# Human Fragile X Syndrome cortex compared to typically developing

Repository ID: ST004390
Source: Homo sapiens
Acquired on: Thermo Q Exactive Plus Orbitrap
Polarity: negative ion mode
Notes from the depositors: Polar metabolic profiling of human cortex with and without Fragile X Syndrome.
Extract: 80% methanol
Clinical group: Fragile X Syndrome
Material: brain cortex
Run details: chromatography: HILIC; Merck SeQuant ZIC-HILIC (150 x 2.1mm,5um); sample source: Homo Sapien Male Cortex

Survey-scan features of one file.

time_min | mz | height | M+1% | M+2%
3.59 | 102.055 | 3.4e5 | - | -
3.72 | 89.023 | 2.5e6 | - | -
3.72 | 87.044 | 4.0e5 | - | -
3.74 | 102.055 | 4.4e5 | - | -
3.76 | 114.055 | 3.6e5 | 5 | -
3.88 | 107.035 | 4.6e5 | - | -
3.91 | 83.024 | 3.6e5 | - | -
3.93 | 192.033 | 5.0e5 | - | -
3.96 | 76.969 | 4.0e5 | - | -
4.01 | 111.019 | 7.3e6 | 5 | 1
4.01 | 102.055 | 3.8e5 | - | -
4.03 | 94.979 | 1.1e6 | - | -
4.03 | 187.108 | 4.4e5 | 12 | -
4.05 | 93.033 | 1.3e6 | - | -
4.05 | 76.969 | 4.0e5 | - | -
4.08 | 89.023 | 2.4e6 | - | -
4.13 | 103.039 | 4.9e5 | - | -
4.17 | 134.046 | 5.4e5 | - | -
4.17 | 102.055 | 3.3e5 | - | -
4.20 | 249.063 | 9.2e5 | 12 | 1
4.20 | 76.969 | 3.9e5 | - | -
4.25 | 217.119 | 7.5e5 | - | -
4.25 | 103.039 | 5.4e5 | 5 | -
4.29 | 132.011 | 3.6e5 | - | -
4.32 | 89.023 | 2.5e6 | - | -
4.32 | 88.039 | 4.9e5 | 4 | -
4.34 | 102.055 | 3.4e5 | - | -
4.39 | 106.040 | 1.1e6 | - | -
4.39 | 107.035 | 3.9e5 | - | -
4.41 | 94.979 | 1.1e6 | - | -
4.41 | 132.011 | 4.7e5 | - | -
4.41 | 76.969 | 4.3e5 | - | -
4.56 | 111.019 | 1.0e6 | - | -
4.56 | 166.053 | 8.6e5 | - | -
4.56 | 130.050 | 4.6e5 | - | -
4.58 | 89.023 | 2.5e6 | - | -
4.58 | 437.214 | 5.0e5 | 19 | 5
4.58 | 102.055 | 4.3e5 | - | -
4.61 | 218.103 | 1.3e7 | 11 | 1
4.61 | 112.050 | 5.6e6 | 4 | -
4.61 | 88.039 | 7.2e5 | - | -
4.61 | 188.056 | 5.9e5 | 9 | -
4.61 | 76.969 | 4.1e5 | - | -
4.65 | 111.019 | 2.3e6 | - | -
4.70 | 130.050 | 5.7e5 | - | -
4.71 | 462.174 | 7.3e5 | 21 | 4
4.75 | 102.055 | 3.2e5 | - | -
4.77 | 106.040 | 1.3e6 | - | -
4.80 | 164.071 | 1.1e7 | 10 | -
4.80 | 89.023 | 2.5e6 | - | -
4.80 | 166.017 | 7.2e5 | - | -
4.80 | 147.044 | 6.0e5 | - | -
4.82 | 135.030 | 7.9e5 | - | -
4.82 | 130.050 | 6.0e5 | - | -
4.85 | 306.058 | 1.4e6 | 9 | 3
4.87 | 408.141 | 1.7e6 | 20 | -
4.87 | 279.039 | 8.3e5 | 9 | 31
4.89 | 111.019 | 5.3e6 | 4 | 1
4.89 | 190.071 | 8.2e5 | 8 | -
4.89 | 169.061 | 3.7e5 | - | -
4.89 | 102.055 | 3.6e5 | - | -
4.90 | 243.062 | 2.1e6 | 10 | 2
4.90 | 487.132 | 4.2e5 | 20 | 5
4.92 | 181.050 | 7.6e5 | 10 | -
4.92 | 82.953 | 3.7e5 | - | -
4.94 | 495.118 | 6.7e5 | 23 | -
4.97 | 94.979 | 1.1e6 | - | -
4.99 | 178.017 | 2.2e6 | 6 | 5
4.99 | 90.026 | 7.2e5 | - | -
5.01 | 76.969 | 4.3e5 | - | -
5.06 | 92.024 | 1.5e6 | - | -
5.06 | 341.080 | 8.5e5 | 17 | -
5.09 | 136.033 | 2.1e6 | - | -
5.09 | 379.101 | 1.3e6 | 14 | -
5.09 | 103.039 | 3.3e5 | - | -
5.11 | 89.023 | 5.2e7 | - | -
5.11 | 91.039 | 6.7e5 | - | -
5.13 | 157.012 | 8.2e5 | - | -
5.13 | 136.027 | 6.9e5 | - | -
5.16 | 106.040 | 8.3e5 | - | -
5.16 | 107.035 | 3.9e5 | - | -
5.18 | 136.033 | 3.0e6 | 3 | -
5.18 | 92.024 | 2.1e6 | - | -
5.18 | 203.103 | 8.7e5 | - | -
5.18 | 160.061 | 5.8e5 | - | -
5.20 | 89.023 | 7.4e7 | - | -
5.20 | 91.039 | 1.2e6 | - | -
5.20 | 71.012 | 3.4e5 | - | -
5.23 | 135.030 | 5.4e7 | - | -
5.23 | 293.052 | 2.8e6 | - | -
5.23 | 157.012 | 7.9e5 | 7 | -
5.23 | 250.039 | 5.5e5 | 9 | -
5.25 | 89.031 | 3.8e5 | - | -
5.27 | 189.057 | 8.8e6 | 6 | -
5.27 | 188.060 | 2.3e6 | 8 | 25
5.27 | 135.035 | 3.5e5 | - | -
5.30 | 329.037 | 4.4e5 | 10 | 2
5.30 | 451.073 | 3.8e5 | - | -
5.30 | 226.083 | 3.5e5 | - | -
5.32 | 89.023 | 1.2e8 | 0 | -
5.33 | 221.012 | 6.7e5 | 7 | 6
5.35 | 130.086 | 2.1e7 | - | -
5.37 | 93.033 | 1.3e6 | - | -
5.37 | 76.969 | 4.8e5 | - | -
5.39 | 89.023 | 1.4e8 | 0 | 1
5.39 | 270.976 | 1.7e6 | - | -
5.39 | 94.979 | 1.2e6 | - | -
5.39 | 288.986 | 7.8e5 | - | -
5.39 | 87.007 | 5.9e5 | - | -
5.40 | 269.979 | 3.9e5 | - | -
5.42 | 187.041 | 3.2e7 | 7 | 1
5.42 | 186.045 | 9.0e6 | 7 | 25
5.42 | 90.026 | 4.9e6 | - | -
5.42 | 131.090 | 1.5e6 | - | -
5.42 | 192.997 | 3.7e5 | - | -
5.44 | 89.026 | 9.1e5 | 14 | 103
5.44 | 286.056 | 5.6e5 | - | -
5.51 | 89.023 | 1.2e8 | - | -
5.63 | 89.023 | 6.8e7 | 2 | -
5.63 | 102.055 | 4.8e5 | 8 | -
5.65 | 121.028 | 3.2e5 | - | -
5.68 | 217.083 | 4.3e6 | 9 | 1
5.68 | 196.072 | 1.2e6 | 9 | -
5.68 | 106.040 | 8.3e5 | - | -
5.68 | 90.026 | 8.2e5 | 9 | -
5.70 | 112.050 | 2.8e6 | - | -
5.71 | 402.152 | 4.1e5 | - | -
5.73 | 267.074 | 9.2e6 | 11 | 1
5.73 | 94.979 | 1.4e6 | - | -
5.77 | 396.116 | 5.4e5 | - | -
5.80 | 128.034 | 4.7e7 | 6 | 1
5.80 | 176.056 | 4.1e5 | - | -
5.82 | 90.027 | 5.7e5 | - | -
5.82 | 418.098 | 3.9e5 | - | -
5.87 | 148.043 | 2.2e6 | - | -
5.89 | 89.023 | 1.8e7 | - | -
5.89 | 279.060 | 5.7e5 | - | -
5.89 | 102.055 | 4.9e5 | - | -
5.89 | 103.039 | 3.7e5 | - | -
5.92 | 106.040 | 6.2e5 | - | -
5.92 | 76.969 | 6.2e5 | - | -
5.94 | 203.082 | 3.7e6 | 12 | -
5.94 | 142.998 | 4.5e5 | 7 | -
5.95 | 302.001 | 3.3e5 | 13 | 7
5.96 | 187.072 | 4.3e5 | - | -
5.96 | 283.069 | 3.1e5 | 11 | -
5.99 | 94.979 | 1.9e6 | - | -
5.99 | 320.062 | 3.5e5 | 13 | -
5.99 | 302.052 | 3.2e5 | 9 | 1
6.01 | 142.998 | 5.3e5 | - | -
6.04 | 199.072 | 1.1e6 | - | -
6.04 | 126.019 | 3.7e5 | - | -
6.06 | 89.023 | 1.4e7 | - | -
6.06 | 192.033 | 1.0e6 | - | -
6.09 | 144.029 | 5.9e5 | - | -
6.13 | 146.045 | 3.0e6 | 5 | -
6.13 | 76.969 | 8.2e5 | - | -
6.13 | 126.019 | 3.7e5 | 6 | -
6.21 | 89.023 | 1.1e7 | 3 | -
6.21 | 102.055 | 4.6e5 | - | -
6.23 | 94.979 | 2.5e6 | - | -
6.23 | 126.986 | 3.8e5 | - | -
6.28 | 189.040 | 2.1e6 | 7 | -
6.28 | 76.969 | 8.9e5 | - | -
6.30 | 166.053 | 7.4e5 | - | -
6.30 | 129.018 | 4.1e5 | - | -
6.33 | 124.990 | 1.0e7 | 2 | 5
6.35 | 94.979 | 2.7e6 | - | -
6.38 | 163.060 | 2.0e6 | 7 | -
6.40 | 185.092 | 3.3e5 | 11 | -
6.42 | 102.055 | 4.8e5 | - | -
6.45 | 243.062 | 9.3e5 | - | -
6.50 | 117.074 | 3.3e5 | - | -
6.54 | 89.023 | 1.1e7 | - | -
6.54 | 76.969 | 8.9e5 | - | -
6.54 | 108.019 | 6.5e5 | - | -
6.54 | 114.055 | 4.8e5 | - | -
6.59 | 116.071 | 8.8e6 | - | -
6.62 | 152.028 | 2.2e6 | - | -
6.62 | 325.042 | 7.9e5 | - | -
6.62 | 173.007 | 5.9e5 | 7 | -
6.62 | 129.018 | 4.1e5 | - | -
6.64 | 106.040 | 7.4e5 | - | -
6.66 | 130.086 | 3.4e6 | 7 | -
6.66 | 102.055 | 5.5e5 | - | -
6.66 | 117.074 | 4.8e5 | - | -
6.66 | 90.026 | 3.9e5 | - | -
6.69 | 151.025 | 4.0e7 | - | -
6.69 | 157.122 | 8.4e5 | - | -
6.69 | 152.022 | 6.2e5 | 6 | -
6.71 | 152.995 | 1.6e6 | 3 | 1
6.74 | 121.028 | 3.3e5 | - | -
6.76 | 89.023 | 8.9e6 | - | -
6.76 | 191.019 | 4.5e5 | - | -
6.81 | 219.098 | 3.9e5 | - | -
6.83 | 282.085 | 1.4e6 | 10 | -
6.83 | 129.018 | 6.1e5 | 8 | -
6.88 | 114.055 | 4.5e6 | 6 | -
6.88 | 106.040 | 3.6e5 | - | -
6.90 | 151.060 | 1.5e6 | - | -
